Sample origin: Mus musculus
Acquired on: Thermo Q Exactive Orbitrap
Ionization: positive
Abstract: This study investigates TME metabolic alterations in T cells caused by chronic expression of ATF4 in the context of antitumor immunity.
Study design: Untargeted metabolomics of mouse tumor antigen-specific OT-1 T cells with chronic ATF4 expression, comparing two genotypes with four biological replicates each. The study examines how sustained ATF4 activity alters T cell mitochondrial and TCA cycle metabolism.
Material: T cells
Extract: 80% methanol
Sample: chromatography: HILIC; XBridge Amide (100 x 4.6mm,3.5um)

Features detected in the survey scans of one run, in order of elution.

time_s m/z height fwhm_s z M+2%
530 221.0416 4.0e4 8 - -
530 175.1187 3.1e4 17 - -
530 201.0608 2.9e4 12 - -
530 299.2323 2.8e4 27 - -
530 65.0192 2.7e4 196 - -
530 273.9850 2.6e4 10 - -
530 227.1022 2.5e4 48 - -
530 216.1421 2.4e4 32 - -
530 144.9818 2.1e4 26 - -
530 135.0803 2.1e4 10 - -
530 433.3833 1.9e4 8 - -
532 160.0343 3.8e5 14 - -
532 191.9821 2.9e5 14 - -
532 174.1235 1.2e5 17 - -
532 248.1488 1.1e5 19 - -
532 138.0524 6.8e4 10 - -
532 431.3867 6.1e4 19 - -
532 255.0648 2.7e4 20 - -
533 116.0668 4.2e5 14 - -
533 116.0740 4.1e5 20 1 67
533 206.9663 1.8e5 10 - -
533 491.3221 1.6e5 20 - -
533 116.0853 1.3e5 14 - -
533 222.9401 1.0e5 9 - -
533 116.0787 8.2e4 19 - -
533 190.9924 8.1e4 7 - -
533 154.0263 7.5e4 12 - -
533 156.0419 4.7e4 15 - -
533 193.9802 4.2e4 12 - -
533 258.0111 4.0e4 12 - -
533 216.0007 3.6e4 9 - -
533 152.0471 3.2e4 36 - -
533 244.9220 2.5e4 9 - -
533 231.9743 2.4e4 9 - -
533 269.1069 2.3e4 66 - -
535 132.0972 3.5e5 32 - -
535 84.0573 3.9e4 95 - -
535 396.4131 3.3e4 34 - -
535 249.9405 2.1e4 10 - -
535 75.0634 2.0e4 17 - -
537 127.0501 1.3e5 12 - -
537 288.0742 4.8e4 10 - -
537 217.1179 3.0e4 51 - -
537 206.0477 2.8e4 9 - -
537 306.1288 2.4e4 17 - -
539 247.0573 1.5e5 9 - -
539 118.1224 1.5e5 17 - -
539 178.9715 6.8e4 7 - -
539 243.1699 6.8e4 24 - -
539 166.9504 4.9e4 43 - -
539 158.0922 4.2e4 15 - -
539 135.1012 3.0e4 332 - -
539 118.0713 2.9e4 51 - -
539 198.1486 2.1e4 19 - -
540 189.1343 2.1e5 10 - -
540 186.1485 1.5e5 24 - -
540 146.1705 5.0e4 53 - -
542 132.1130 4.9e4 14 - -
542 204.1339 4.5e4 20 - -
542 98.9187 3.7e4 53 - -
542 393.1724 3.2e4 24 - -
542 183.1238 2.2e4 19 - -
542 272.1499 2.2e4 31 - -
542 237.9784 2.1e4 36 - -
542 233.0780 2.0e4 22 - -
544 112.8956 1.5e5 43 - -
544 96.9217 1.3e5 53 - -
544 241.1542 7.6e4 26 - -
544 269.1855 2.6e4 24 - -
544 77.0709 2.2e4 37 - -
544 184.1806 2.0e4 43 - -
544 178.8730 1.7e4 12 - -
545 132.0969 3.4e5 24 - -
545 132.1195 8.1e4 53 - -
545 231.1428 6.0e4 44 - -
545 118.0916 5.9e4 24 - -
545 118.0930 3.8e4 49 - -
545 135.0027 3.3e4 60 - -
545 208.1328 2.7e4 54 - -
545 118.1007 2.2e4 56 - -
545 398.2402 2.1e4 15 - -
545 130.1226 2.0e4 51 - -
545 181.1080 1.9e4 44 - -
545 190.1264 1.8e4 20 - -
547 223.1648 7.7e4 17 - -
547 217.1041 2.5e4 12 - -
549 106.0824 7.4e4 15 - -
549 165.1133 1.7e4 15 - -
551 168.0911 2.3e4 20 - -
551 102.0661 2.2e4 59 - -
551 178.0608 1.9e4 41 - -
552 285.2166 2.9e5 22 1 -
552 127.1230 8.0e4 154 - -
552 481.3372 6.8e4 12 - -
552 327.2633 2.9e4 17 - -
552 161.9926 2.7e4 44 - -
552 247.1661 2.5e4 34 - -
552 228.9480 2.4e4 7 - -
552 284.9716 1.9e4 24 - -
552 106.0739 1.7e4 12 - -
554 107.0895 4.8e5 17 1 -
554 202.9690 1.8e5 41 - -
554 218.9428 1.6e5 43 - -
554 144.0421 5.9e4 15 - -
554 166.0801 4.0e4 49 - -
554 220.9409 3.8e4 36 - -
554 218.8596 2.9e4 26 - -
554 192.0394 2.7e4 41 - -
554 244.9220 2.6e4 7 - -
554 302.8804 2.4e4 10 - -
554 106.0989 2.1e4 12 - -
554 186.0871 2.1e4 58 - -
554 216.1222 1.9e4 12 - -
554 183.1490 1.9e4 37 - -
554 121.9742 1.8e4 19 - -
554 147.9978 1.8e4 24 - -
556 106.0893 6.6e4 17 - -
556 107.0832 4.0e4 15 - -
556 310.1126 3.6e4 22 - -
556 180.9871 3.3e4 46 - -
556 96.9277 3.0e4 39 - -
556 132.1231 2.3e4 10 - -
557 94.9295 1.5e5 46 - -
557 271.2011 1.3e5 20 - -
557 122.9454 8.1e4 49 - -
557 234.9167 5.6e4 32 - -
557 136.0866 2.0e4 44 - -
559 104.9922 4.4e5 51 - -
559 132.0967 3.5e5 43 - -
559 160.9011 2.3e5 36 - -
559 78.9556 1.7e5 51 - -
559 146.0186 1.7e5 53 - -
559 176.8750 8.6e4 32 - -
559 128.9536 6.3e4 39 - -
559 114.8926 4.2e4 36 - -
559 200.8936 2.4e4 31 - -
559 342.1801 2.3e4 39 - -
559 170.8541 2.3e4 26 - -
559 75.0634 1.7e4 20 - -
561 144.9272 2.0e5 34 - -
561 138.9194 3.7e4 44 - -
561 162.8991 3.5e4 39 - -
561 184.9197 2.2e4 8 - -
561 192.1016 2.1e4 25 - -
561 202.8857 1.7e4 14 - -
562 104.1031 1.1e5 7 - -
562 104.1020 6.6e4 22 - -
562 62.9819 3.9e4 46 - -
562 152.8882 3.5e4 29 - -
562 132.1424 2.7e4 49 - -
562 182.0313 1.8e4 32 - -
562 199.0387 1.8e4 26 - -
564 350.1006 1.1e5 9 - -
564 186.9951 7.1e4 43 - -
564 80.9478 5.2e4 54 - -
564 104.1186 3.7e4 25 - -
564 104.0944 2.8e4 12 - -
564 137.0457 2.0e4 15 - -
564 146.1287 1.7e4 17 - -
566 105.1040 7.0e4 29 - -
566 150.9765 6.8e4 46 - -
566 196.1077 2.2e4 17 - -
566 195.1489 1.9e4 39 - -
566 203.1023 1.8e4 31 - -
566 140.0014 1.8e4 32 - -
568 144.9818 1.7e4 17 - -
569 104.1125 4.5e4 29 - -
569 230.9637 3.8e4 7 - -
569 246.9377 3.1e4 8 - -
569 224.9558 3.1e4 8 - -
569 104.1192 3.0e4 20 - -
569 175.1308 2.7e4 36 - -
569 142.1223 2.3e4 27 - -
569 180.1128 2.2e4 14 - -
569 152.0815 2.2e4 44 - -
569 130.1056 2.0e4 58 - -
569 113.0344 1.8e4 44 - -
571 208.9818 7.6e4 10 - -
571 139.0974 6.5e4 15 - -
571 193.0080 5.6e4 10 - -
571 104.1005 3.0e4 24 - -
571 201.1675 2.4e4 36 - -
571 339.9831 2.1e4 7 - -
573 104.1032 1.7e5 17 - -
573 104.0949 3.9e4 17 - -
573 111.0252 2.2e4 14 - -
573 125.0425 1.9e4 37 - -
574 247.1395 1.4e5 12 - -
574 233.0764 1.0e5 8 - -
574 479.3584 7.4e4 12 - -
574 170.0922 5.5e4 15 - -
574 148.1136 4.0e4 36 - -
574 227.9230 3.8e4 19 - -
574 380.1473 3.0e4 7 - -
574 316.9394 2.7e4 12 - -
574 243.8969 2.5e4 17 - -
574 104.0528 2.5e4 66 - -
574 217.1042 2.2e4 39 - -
574 178.1336 2.1e4 25 - -
574 61.0479 1.8e4 12 - -
